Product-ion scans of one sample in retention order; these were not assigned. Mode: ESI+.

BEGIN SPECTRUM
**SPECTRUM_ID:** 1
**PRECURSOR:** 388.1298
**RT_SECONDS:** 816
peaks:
45.036 / 903
60.084 / 695
71.087 / 472
73.049 / 3889
80.050 / 401
89.062 / 2263
91.058 / 481
94.066 / 3010
101.061 / 1949
107.054 / 928
111.045 / 3117
116.967 / 727
122.096 / 991
129.054 / 4253
133.087 / 1293
136.105 / 523
147.068 / 1767
149.041 / 410
177.103 / 298
181.066 / 603
195.041 / 1252
207.025 / 323
241.181 / 1044
250.966 / 3017
259.188 / 1263
266.999 / 9999
281.052 / 1972
285.015 / 1324
304.263 / 9657
327.201 / 406
346.311 / 8886
355.066 / 6059
355.083 / 2683
355.105 / 633
371.095 / 2051
371.227 / 2807
END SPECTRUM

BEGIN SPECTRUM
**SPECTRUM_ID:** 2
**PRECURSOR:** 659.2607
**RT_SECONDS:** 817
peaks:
105.071 / 359
106.071 / 90
122.099 / 145
228.212 / 132
358.307 / 331
358.325 / 249
359.309 / 1493
360.309 / 457
375.358 / 424
376.347 / 255
381.294 / 641
385.331 / 1031
386.311 / 344
386.340 / 1118
387.344 / 1378
404.375 / 264
473.175 / 95
529.203 / 302
602.219 / 967
641.546 / 111
641.587 / 4045
642.590 / 2883
642.632 / 333
659.261 / 9999
END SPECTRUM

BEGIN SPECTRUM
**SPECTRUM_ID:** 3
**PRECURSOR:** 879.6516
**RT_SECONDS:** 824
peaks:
116.965 / 444
195.036 / 9999
601.528 / 118
606.572 / 595
648.630 / 492
667.593 / 562
667.613 / 1186
667.634 / 499
683.599 / 758
685.616 / 1835
685.650 / 1328
685.694 / 380
723.597 / 390
724.610 / 260
791.449 / 543
879.648 / 5078
END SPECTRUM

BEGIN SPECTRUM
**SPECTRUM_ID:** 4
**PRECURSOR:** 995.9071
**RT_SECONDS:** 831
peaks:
131.084 / 100
355.287 / 192
355.306 / 110
384.308 / 399
384.325 / 2780
401.354 / 1570
665.596 / 9999
665.657 / 225
683.581 / 228
683.608 / 799
683.641 / 228
693.613 / 690
695.632 / 576
695.650 / 576
977.845 / 182
977.882 / 1092
977.927 / 729
END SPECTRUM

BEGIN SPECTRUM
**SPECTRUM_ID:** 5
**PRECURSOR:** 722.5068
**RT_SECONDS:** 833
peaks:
45.036 / 238
71.087 / 299
89.060 / 2591
119.046 / 193
133.085 / 2250
177.118 / 1415
235.139 / 815
247.204 / 1811
265.165 / 289
381.376 / 2767
383.388 / 1388
395.181 / 704
403.344 / 356
455.232 / 1512
495.270 / 789
533.443 / 409
551.315 / 2495
608.488 / 874
637.452 / 1342
645.616 / 2926
645.644 / 3152
649.635 / 2032
663.521 / 1370
663.637 / 6618
667.611 / 916
669.612 / 4817
705.466 / 6823
705.580 / 6827
705.621 / 5883
705.650 / 8472
720.329 / 951
722.496 / 9999
END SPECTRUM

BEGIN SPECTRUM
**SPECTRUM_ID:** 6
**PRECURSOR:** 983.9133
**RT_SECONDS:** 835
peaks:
355.301 / 189
384.323 / 1315
384.340 / 534
401.350 / 2641
665.594 / 9999
666.593 / 270
683.580 / 369
683.613 / 535
947.836 / 925
947.875 / 252
965.822 / 241
965.862 / 1933
965.934 / 198
966.878 / 142
973.880 / 284
END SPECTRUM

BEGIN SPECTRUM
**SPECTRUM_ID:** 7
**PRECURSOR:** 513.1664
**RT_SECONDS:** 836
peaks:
117.093 / 204
164.922 / 2176
455.237 / 1205
513.162 / 9999
END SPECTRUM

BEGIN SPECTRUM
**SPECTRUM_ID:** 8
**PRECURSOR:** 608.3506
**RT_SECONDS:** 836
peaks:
74.099 / 9999
360.315 / 3674
395.183 / 3847
END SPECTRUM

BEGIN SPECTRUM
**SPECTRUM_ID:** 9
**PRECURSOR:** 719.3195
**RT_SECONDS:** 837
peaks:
105.073 / 131
117.073 / 126
355.298 / 184
356.311 / 231
384.327 / 1715
385.328 / 2424
401.353 / 1432
402.354 / 2131
665.594 / 745
666.599 / 9999
683.630 / 128
684.605 / 2297
701.611 / 269
702.621 / 4489
719.311 / 2401
END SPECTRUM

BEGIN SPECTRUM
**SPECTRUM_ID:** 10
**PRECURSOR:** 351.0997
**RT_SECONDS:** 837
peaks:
87.063 / 164
134.069 / 812
163.119 / 224
254.868 / 560
333.147 / 1280
351.097 / 9999
END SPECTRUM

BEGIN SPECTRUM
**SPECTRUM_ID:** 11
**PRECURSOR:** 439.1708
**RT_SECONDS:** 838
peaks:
80.051 / 3708
86.097 / 228
91.056 / 2108
107.965 / 1020
108.052 / 255
133.066 / 1694
163.079 / 470
182.093 / 331
276.240 / 2447
318.274 / 4377
353.129 / 922
353.146 / 1383
354.138 / 923
354.160 / 923
360.310 / 2329
371.132 / 1418
371.148 / 5673
439.174 / 9999
END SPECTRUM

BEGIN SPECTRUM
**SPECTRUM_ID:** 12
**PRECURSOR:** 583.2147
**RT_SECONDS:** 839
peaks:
195.028 / 317
413.198 / 1384
498.170 / 1520
515.178 / 515
515.203 / 2060
551.341 / 2132
583.212 / 9999
END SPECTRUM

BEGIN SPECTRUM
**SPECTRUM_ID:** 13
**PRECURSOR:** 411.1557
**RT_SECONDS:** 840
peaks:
80.047 / 510
80.945 / 410
217.018 / 1763
353.134 / 963
411.158 / 9999
END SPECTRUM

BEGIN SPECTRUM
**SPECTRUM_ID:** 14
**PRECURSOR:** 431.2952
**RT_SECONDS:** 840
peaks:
116.967 / 880
195.037 / 9999
237.084 / 1253
371.255 / 1881
END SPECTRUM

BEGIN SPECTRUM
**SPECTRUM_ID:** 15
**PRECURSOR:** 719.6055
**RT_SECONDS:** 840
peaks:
117.071 / 119
356.300 / 198
368.302 / 161
384.329 / 1311
385.328 / 2541
401.348 / 1409
401.369 / 264
402.359 / 1897
665.593 / 327
666.544 / 143
666.599 / 9999
683.598 / 127
684.553 / 151
684.610 / 2302
701.619 / 155
702.615 / 5829
719.606 / 6166
END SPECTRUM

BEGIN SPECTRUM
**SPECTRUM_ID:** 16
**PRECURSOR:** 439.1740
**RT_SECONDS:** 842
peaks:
65.041 / 177
80.051 / 1891
91.056 / 209
105.073 / 375
107.049 / 719
107.965 / 228
133.065 / 422
134.069 / 339
163.067 / 280
276.233 / 2127
318.280 / 1240
354.136 / 757
360.322 / 2361
371.143 / 3171
379.185 / 285
439.171 / 9999
END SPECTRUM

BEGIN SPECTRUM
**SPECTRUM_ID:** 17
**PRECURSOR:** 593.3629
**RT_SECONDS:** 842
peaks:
281.043 / 737
309.328 / 773
310.312 / 387
390.364 / 2027
395.189 / 1749
396.189 / 875
576.310 / 1407
593.371 / 9999
END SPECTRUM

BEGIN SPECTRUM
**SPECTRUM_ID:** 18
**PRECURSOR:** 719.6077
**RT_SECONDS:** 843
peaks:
105.071 / 123
131.087 / 129
355.299 / 221
356.305 / 242
368.307 / 134
384.326 / 1854
385.330 / 2636
401.353 / 1455
402.356 / 2004
665.594 / 215
666.600 / 9999
684.607 / 2229
702.620 / 4799
719.608 / 4314
END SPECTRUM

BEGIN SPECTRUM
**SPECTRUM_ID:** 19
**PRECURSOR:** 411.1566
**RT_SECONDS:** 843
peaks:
80.950 / 139
217.023 / 512
353.133 / 726
411.158 / 9999
END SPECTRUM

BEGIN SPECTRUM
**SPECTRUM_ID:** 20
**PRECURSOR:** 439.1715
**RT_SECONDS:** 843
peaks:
80.050 / 2268
91.056 / 540
104.051 / 770
107.048 / 390
133.067 / 435
134.067 / 1310
163.077 / 1204
164.078 / 242
276.229 / 2812
318.290 / 2355
360.329 / 2505
371.136 / 726
439.171 / 9999
END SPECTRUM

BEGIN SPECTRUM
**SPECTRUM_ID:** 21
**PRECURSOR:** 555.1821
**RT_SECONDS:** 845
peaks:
80.052 / 972
81.054 / 533
105.068 / 101
139.921 / 350
163.074 / 126
164.080 / 126
237.085 / 304
242.943 / 308
268.001 / 1293
356.071 / 1304
371.096 / 380
372.099 / 571
497.174 / 330
555.179 / 9999
END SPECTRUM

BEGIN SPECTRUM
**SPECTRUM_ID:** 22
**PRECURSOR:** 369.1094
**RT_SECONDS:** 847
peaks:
133.067 / 655
149.025 / 462
184.906 / 257
228.865 / 1146
369.112 / 9999
END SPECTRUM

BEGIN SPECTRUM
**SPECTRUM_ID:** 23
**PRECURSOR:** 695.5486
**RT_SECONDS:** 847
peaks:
384.333 / 181
615.542 / 229
654.425 / 236
695.545 / 9999
END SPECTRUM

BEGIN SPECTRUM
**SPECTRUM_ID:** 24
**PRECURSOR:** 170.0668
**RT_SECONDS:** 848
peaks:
41.043 / 130
66.021 / 1022
68.984 / 9999
82.015 / 131
84.961 / 351
85.035 / 115
86.994 / 2983
87.970 / 154
96.938 / 199
96.990 / 144
110.009 / 1628
129.040 / 256
END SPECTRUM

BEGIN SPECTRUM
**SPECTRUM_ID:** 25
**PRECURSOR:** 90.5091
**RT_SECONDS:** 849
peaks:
40.022 / 364
41.028 / 578
42.036 / 295
43.020 / 145
49.990 / 475
54.986 / 163
56.967 / 619
57.936 / 9999
69.995 / 215
73.932 / 337
74.937 / 127
79.001 / 262
83.938 / 1579
83.997 / 269
84.945 / 248
85.944 / 352
END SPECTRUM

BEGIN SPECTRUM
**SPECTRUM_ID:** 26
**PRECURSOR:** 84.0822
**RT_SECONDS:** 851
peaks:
40.023 / 498
41.030 / 951
41.042 / 1708
41.053 / 296
42.036 / 5971
43.057 / 773
56.966 / 406
57.936 / 9999
68.053 / 241
69.991 / 176
73.931 / 249
77.987 / 139
END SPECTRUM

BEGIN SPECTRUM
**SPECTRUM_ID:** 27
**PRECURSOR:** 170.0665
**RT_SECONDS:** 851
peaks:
55.939 / 225
56.969 / 607
59.933 / 233
66.020 / 2917
68.984 / 9999
71.957 / 263
77.038 / 268
84.960 / 1201
86.994 / 2846
96.939 / 1429
110.011 / 1472
128.951 / 399
129.043 / 342
137.966 / 472
END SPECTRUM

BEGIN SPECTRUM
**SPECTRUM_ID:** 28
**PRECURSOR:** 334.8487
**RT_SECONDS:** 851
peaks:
71.953 / 900
84.961 / 3886
97.000 / 246
101.950 / 882
130.891 / 286
140.919 / 7363
141.887 / 595
156.891 / 469
158.887 / 629
160.904 / 712
170.928 / 3650
173.050 / 985
204.892 / 1072
214.917 / 9999
220.871 / 278
230.893 / 759
252.859 / 198
287.123 / 1268
END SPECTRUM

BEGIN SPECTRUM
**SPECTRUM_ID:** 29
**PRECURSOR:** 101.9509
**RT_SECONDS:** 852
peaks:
41.043 / 3154
42.039 / 2397
43.022 / 5737
43.058 / 1085
43.064 / 1012
55.960 / 9999
57.936 / 313
58.069 / 1726
60.047 / 2307
60.961 / 482
71.954 / 4348
72.940 / 351
73.938 / 354
101.951 / 3315
END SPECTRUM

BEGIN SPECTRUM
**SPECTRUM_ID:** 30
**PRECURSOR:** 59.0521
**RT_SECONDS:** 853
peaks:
41.044 / 892
42.014 / 1295
43.022 / 9999
44.032 / 699
59.052 / 1561
END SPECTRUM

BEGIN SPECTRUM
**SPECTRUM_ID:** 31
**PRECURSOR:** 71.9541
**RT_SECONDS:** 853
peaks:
55.957 / 552
55.964 / 3864
71.953 / 9999
END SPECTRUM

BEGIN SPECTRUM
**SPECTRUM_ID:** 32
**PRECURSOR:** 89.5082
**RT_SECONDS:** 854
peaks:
43.021 / 244
55.936 / 3164
56.936 / 167
68.995 / 155
71.931 / 302
72.938 / 1197
81.938 / 9999
82.937 / 229
END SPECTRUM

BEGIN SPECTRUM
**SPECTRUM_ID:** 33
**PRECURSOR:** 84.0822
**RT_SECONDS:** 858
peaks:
40.023 / 172
41.042 / 2300
42.037 / 9999
43.058 / 1616
57.937 / 1712
68.051 / 238
69.055 / 113
73.932 / 117
END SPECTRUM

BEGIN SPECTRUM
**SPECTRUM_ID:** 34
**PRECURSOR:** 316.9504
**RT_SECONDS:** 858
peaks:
69.075 / 2015
84.961 / 7489
111.115 / 3322
112.902 / 1546
114.949 / 1040
127.887 / 3154
128.894 / 1239
141.863 / 2888
142.872 / 2029
142.980 / 2175
144.884 / 876
156.888 / 3188
159.855 / 1226
160.991 / 2154
162.840 / 1548
170.867 / 5390
170.986 / 2219
171.871 / 1272
172.873 / 2868
172.991 / 1754
186.047 / 1323
199.871 / 1028
201.865 / 2412
208.991 / 1052
211.100 / 1057
213.790 / 1418
215.862 / 4453
215.916 / 3564
216.872 / 9999
230.894 / 4421
233.878 / 1113
241.086 / 1318
253.102 / 3086
257.248 / 3889
271.103 / 3193
275.899 / 2820
END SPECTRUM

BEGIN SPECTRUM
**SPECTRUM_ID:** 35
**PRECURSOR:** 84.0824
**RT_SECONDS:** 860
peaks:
41.029 / 305
41.041 / 1532
42.037 / 9999
43.058 / 1274
53.008 / 405
54.012 / 292
57.936 / 1745
68.050 / 197
END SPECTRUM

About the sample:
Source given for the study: unidentified soil organisms
MS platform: TripleTOF 5600
Material: soil
Method: positive mode, TripleTOF 5600
Title: Nitrogen deposition soil samples
